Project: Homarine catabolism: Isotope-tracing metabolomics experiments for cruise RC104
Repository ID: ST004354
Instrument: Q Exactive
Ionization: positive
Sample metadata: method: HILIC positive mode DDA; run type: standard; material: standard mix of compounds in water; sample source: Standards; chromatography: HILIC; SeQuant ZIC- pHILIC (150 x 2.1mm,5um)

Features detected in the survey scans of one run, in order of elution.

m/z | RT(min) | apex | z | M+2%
211.108 | 9.76 | 2.2e4 | - | -
109.076 | 9.76 | 1.9e4 | - | -
285.200 | 9.76 | 1.9e4 | - | -
99.092 | 9.76 | 1.8e4 | - | -
158.081 | 9.76 | 1.7e4 | - | -
188.092 | 9.76 | 1.4e4 | - | -
158.092 | 9.76 | 1.3e4 | - | -
208.170 | 9.76 | 1.3e4 | - | -
266.955 | 9.76 | 1.2e4 | - | -
211.093 | 9.76 | 1.2e4 | - | -
352.259 | 9.76 | 1.2e4 | - | -
154.086 | 9.76 | 1.1e4 | - | -
141.113 | 9.76 | 1.1e4 | - | -
153.993 | 9.76 | 9.8e3 | - | -
492.324 | 9.76 | 9.7e3 | - | -
220.990 | 9.76 | 8.5e3 | - | -
258.156 | 9.78 | 7.6e3 | - | -
272.143 | 9.78 | 7.1e3 | - | -
306.155 | 9.80 | 9.3e3 | - | -
295.114 | 9.82 | 2.1e4 | - | -
251.085 | 9.84 | 1.8e4 | - | -
115.059 | 9.84 | 1.4e4 | - | -
343.060 | 9.84 | 1.2e4 | - | -
268.097 | 9.84 | 1.0e4 | - | -
107.050 | 9.84 | 8.9e3 | - | -
439.994 | 9.84 | 8.2e3 | - | -
189.798 | 9.84 | 8.2e3 | - | -
188.453 | 9.84 | 8.0e3 | - | -
210.058 | 9.84 | 7.9e3 | - | -
122.688 | 9.84 | 7.8e3 | - | -
166.074 | 9.84 | 7.2e3 | - | -
134.060 | 9.87 | 3.2e4 | - | -
215.139 | 9.87 | 2.9e4 | - | -
143.118 | 9.87 | 2.4e4 | - | -
166.050 | 9.87 | 2.3e4 | - | -
198.009 | 9.87 | 1.6e4 | - | -
245.077 | 9.87 | 1.5e4 | - | -
147.113 | 9.87 | 1.1e4 | - | -
310.110 | 9.87 | 8.1e3 | - | -
226.045 | 9.87 | 7.9e3 | - | -
285.070 | 9.89 | 2.6e4 | - | -
148.039 | 9.89 | 2.4e4 | - | -
121.065 | 9.89 | 1.4e4 | - | -
115.095 | 9.89 | 1.3e4 | - | -
95.546 | 9.89 | 1.2e4 | - | -
284.035 | 9.89 | 1.1e4 | - | -
254.117 | 9.89 | 9.5e3 | - | -
112.051 | 9.89 | 9.5e3 | - | -
344.094 | 9.89 | 8.0e3 | - | -
141.102 | 9.91 | 2.2e4 | - | -
141.006 | 9.91 | 2.0e4 | - | -
327.130 | 9.91 | 1.6e4 | - | -
143.004 | 9.91 | 1.1e4 | - | -
302.081 | 9.91 | 1.0e4 | - | -
288.101 | 9.91 | 8.9e3 | - | -
77.039 | 9.91 | 8.8e3 | - | -
233.087 | 9.91 | 7.9e3 | - | -
261.055 | 9.91 | 7.6e3 | - | -
83.086 | 9.91 | 7.1e3 | - | -
239.103 | 9.93 | 1.0e4 | - | -
151.035 | 9.93 | 9.8e3 | - | -
98.080 | 9.93 | 9.2e3 | - | -
180.998 | 9.95 | 8.8e3 | - | -
334.089 | 9.95 | 7.1e3 | - | -
198.997 | 9.97 | 1.1e4 | - | -
117.114 | 10.00 | 2.6e4 | - | -
153.090 | 10.00 | 2.2e4 | - | -
212.986 | 10.00 | 1.1e4 | - | -
268.977 | 10.00 | 1.0e4 | - | -
398.968 | 10.00 | 8.6e3 | - | -
155.087 | 10.00 | 8.3e3 | - | -
306.118 | 10.02 | 2.9e4 | - | -
141.006 | 10.02 | 1.9e4 | - | -
216.096 | 10.02 | 1.1e4 | - | -
117.102 | 10.02 | 1.0e4 | - | -
336.326 | 10.02 | 7.2e3 | - | -
139.988 | 10.05 | 1.2e4 | - | -
221.987 | 10.05 | 1.0e4 | - | -
256.166 | 10.05 | 9.5e3 | - | -
215.088 | 10.07 | 1.9e4 | - | -
107.071 | 10.07 | 1.4e4 | - | -
240.986 | 10.07 | 1.3e4 | - | -
117.066 | 10.07 | 1.2e4 | - | -
179.074 | 10.07 | 1.1e4 | - | -
290.269 | 10.07 | 1.0e4 | - | -
269.974 | 10.07 | 9.0e3 | - | -
185.026 | 10.07 | 8.6e3 | - | -
162.004 | 10.09 | 3.2e4 | - | -
198.009 | 10.09 | 2.2e4 | - | -
123.112 | 10.09 | 1.8e4 | - | -
162.929 | 10.09 | 1.6e4 | - | -
244.935 | 10.09 | 1.5e4 | - | -
101.026 | 10.09 | 1.5e4 | - | -
118.035 | 10.09 | 1.5e4 | - | -
307.956 | 10.09 | 1.4e4 | - | -
163.956 | 10.09 | 1.2e4 | - | -
523.896 | 10.09 | 1.2e4 | - | -
181.994 | 10.09 | 1.2e4 | - | -
203.956 | 10.09 | 1.1e4 | - | -
123.955 | 10.09 | 7.8e3 | - | -
